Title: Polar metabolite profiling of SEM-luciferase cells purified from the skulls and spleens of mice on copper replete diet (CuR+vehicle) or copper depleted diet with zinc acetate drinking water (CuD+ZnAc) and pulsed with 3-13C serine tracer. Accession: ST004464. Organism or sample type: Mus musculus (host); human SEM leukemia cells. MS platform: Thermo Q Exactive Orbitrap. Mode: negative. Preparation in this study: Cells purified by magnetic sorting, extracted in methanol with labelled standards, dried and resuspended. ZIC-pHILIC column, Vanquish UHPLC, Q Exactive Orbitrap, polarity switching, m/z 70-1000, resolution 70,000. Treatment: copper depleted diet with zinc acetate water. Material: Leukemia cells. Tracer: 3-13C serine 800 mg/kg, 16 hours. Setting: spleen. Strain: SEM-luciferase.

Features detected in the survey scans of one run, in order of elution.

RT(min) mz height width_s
10.85 385.064 3.2e5 34
10.85 465.090 2.6e5 31
10.85 185.046 1.6e5 30
10.85 259.055 1.5e5 10
10.85 517.998 1.5e5 22
10.87 379.090 7.8e5 77
10.87 206.031 4.9e5 10
10.87 175.034 4.1e5 21
10.87 197.968 2.0e5 11
10.87 297.244 1.5e5 15
10.87 91.717 1.5e5 46
10.87 422.040 1.2e5 8
10.87 196.062 1.0e5 19
10.89 341.074 2.8e6 16
10.89 367.053 2.4e6 34
10.89 154.003 5.2e5 21
10.89 396.972 4.1e5 6
10.89 101.061 2.1e5 63
10.89 100.004 1.6e5 62
10.89 171.067 1.5e5 40
10.89 131.024 1.3e5 18
10.89 150.002 1.2e5 6
10.89 135.051 1.1e5 5
10.91 335.008 2.8e6 13
10.91 245.031 1.9e6 14
10.91 275.041 1.0e6 27
10.91 153.991 6.2e5 15
10.91 175.017 4.1e5 15
10.91 337.023 4.0e5 14
10.91 291.017 3.1e5 12
10.91 318.016 2.4e5 13
10.91 304.021 2.1e5 7
10.91 207.051 1.8e5 48
10.91 377.038 1.7e5 8
10.91 82.030 1.5e5 15
10.91 289.057 1.4e5 14
10.91 171.988 1.3e5 15
10.91 213.078 1.3e5 27
10.91 493.066 1.3e5 12
10.91 243.180 1.1e5 12
10.93 295.032 9.8e5 15
10.93 319.012 9.5e5 12
10.93 334.011 6.8e5 13
10.93 578.962 5.9e5 23
10.93 183.030 2.2e5 25
10.93 223.025 2.0e5 42
10.93 237.026 1.8e5 11
10.93 425.095 1.4e5 7
10.95 246.991 5.6e5 11
10.95 149.010 4.9e5 15
10.95 461.904 2.4e5 49
10.95 288.977 2.3e5 21
10.95 157.087 1.9e5 7
10.95 254.990 1.8e5 19
10.95 214.000 1.6e5 37
10.95 177.020 1.5e5 21
10.95 185.083 1.5e5 12
10.95 127.040 1.5e5 6
10.97 303.017 1.2e6 13
10.97 213.041 4.0e5 16
10.97 302.021 3.7e5 15
10.97 263.022 3.0e5 8
10.97 293.016 2.0e5 19
10.97 111.995 1.7e5 24
10.97 118.023 1.6e5 12
10.98 112.988 1.2e6 5
10.98 197.996 9.3e5 11
10.98 323.063 6.9e5 22
10.98 408.060 4.0e5 36
10.98 167.035 2.0e5 45
10.98 113.036 1.9e5 13
10.98 121.003 1.9e5 13
10.98 449.039 1.8e5 30
10.98 211.025 1.8e5 56
10.98 203.057 1.7e5 36
10.98 160.026 1.6e5 14
10.98 215.020 1.6e5 14
10.98 100.012 1.5e5 16
10.98 172.971 1.3e5 9
10.98 296.035 1.3e5 9
10.98 239.004 1.3e5 13
10.98 293.140 1.1e5 12
11.00 495.081 2.3e5 26
11.00 163.077 1.8e5 48
11.00 125.900 1.3e5 30
11.02 100.986 9.1e5 104
11.02 231.052 3.0e5 28
11.02 558.114 1.5e5 8
11.02 157.051 1.2e5 6
11.02 186.041 1.1e5 11
11.04 285.026 1.0e6 16
11.04 235.046 5.1e5 16
11.04 313.021 3.9e5 15
11.04 175.033 3.9e5 11
11.04 201.004 3.4e5 14
11.04 375.039 2.9e5 33
11.04 123.015 1.9e5 13
11.04 156.013 1.9e5 64
11.04 513.091 1.8e5 39
11.04 202.036 1.7e5 23
11.04 94.030 1.3e5 16
11.04 299.881 1.2e5 9
11.04 184.026 1.1e5 8
11.04 311.063 1.1e5 15
11.04 240.052 1.1e5 14
11.06 265.057 6.0e5 16
11.06 184.986 2.8e5 16
11.06 381.982 1.6e5 18
11.06 230.981 1.3e5 13
11.08 343.032 5.2e5 20
11.08 425.075 2.9e5 28
11.08 380.987 1.5e5 18
11.08 254.979 1.3e5 7
11.10 458.904 1.9e6 99
11.10 426.071 1.1e6 29
11.10 365.037 7.3e5 16
11.10 402.012 5.8e5 14
11.10 154.004 5.5e5 13
11.10 541.086 4.0e5 29
11.10 335.044 2.5e5 22
11.10 391.089 1.5e5 20
11.10 416.948 1.5e5 15
11.10 233.155 1.5e5 43
11.10 199.025 1.4e5 13
11.10 243.052 1.4e5 18
11.12 477.071 3.8e5 18
11.12 198.062 3.7e5 6
11.12 249.062 2.3e5 23
11.12 433.064 2.0e5 32
11.12 144.997 2.0e5 26
11.12 237.125 2.0e5 75
11.12 154.049 1.8e5 62
11.12 298.157 1.5e5 21
11.12 399.058 1.1e5 9
11.14 197.978 1.2e6 39
11.14 523.076 3.4e5 23
11.14 505.065 2.3e5 29
11.14 94.993 2.3e5 56
11.14 205.036 2.3e5 22
11.14 197.969 1.9e5 20
11.14 417.069 1.7e5 12
11.14 232.041 1.7e5 8
11.14 317.052 1.6e5 11
11.14 247.036 1.3e5 11
11.14 201.077 1.1e5 6
11.16 305.052 1.1e6 18
11.16 153.991 5.6e5 25
11.16 170.995 1.9e5 32
11.16 171.988 1.5e5 18
11.16 421.064 1.4e5 8
11.16 217.072 1.2e5 13
11.16 365.995 9.6e4 15
11.18 279.036 1.1e6 16
11.18 257.031 3.4e5 16
11.18 232.925 2.3e5 41
11.18 102.056 1.3e5 13
11.18 152.981 1.3e5 11
11.20 172.958 6.9e5 42
11.20 197.910 2.4e5 8
11.20 273.062 1.8e5 9
11.20 243.063 1.5e5 14
11.20 237.078 1.5e5 16
11.20 93.035 1.3e5 23
11.20 155.976 1.2e5 15
11.20 191.057 1.1e5 8
11.20 231.013 1.1e5 9
11.22 390.983 1.0e6 12
11.22 312.009 8.8e5 18
11.22 211.035 2.4e5 19
11.22 410.104 2.3e5 22
11.22 200.003 2.1e5 16
11.22 349.042 2.0e5 32
11.22 181.026 1.7e5 48
11.22 277.145 1.5e5 13
11.22 183.007 1.2e5 11
11.22 136.004 1.1e5 7
11.24 197.996 9.5e5 18
11.24 137.036 2.3e5 19
11.24 389.986 2.3e5 12
11.24 232.010 2.0e5 32
11.24 485.061 1.7e5 7
11.24 269.132 1.4e5 39
11.26 393.050 7.7e5 15
11.26 193.036 5.2e5 18
11.26 270.992 4.3e5 26
11.26 140.981 3.5e5 9
11.28 427.055 1.2e6 8
11.28 100.988 5.5e5 15
11.28 441.051 3.4e5 11
11.28 283.068 2.5e5 13
11.28 426.058 2.4e5 9
11.28 744.087 2.2e5 13
11.28 425.095 2.1e5 15
11.28 337.331 2.1e5 51
11.28 315.002 1.4e5 11
11.28 96.985 1.3e5 10
11.28 135.051 1.1e5 9
11.30 111.009 3.2e6 6
11.30 381.050 7.3e5 18
11.30 235.027 3.3e5 20
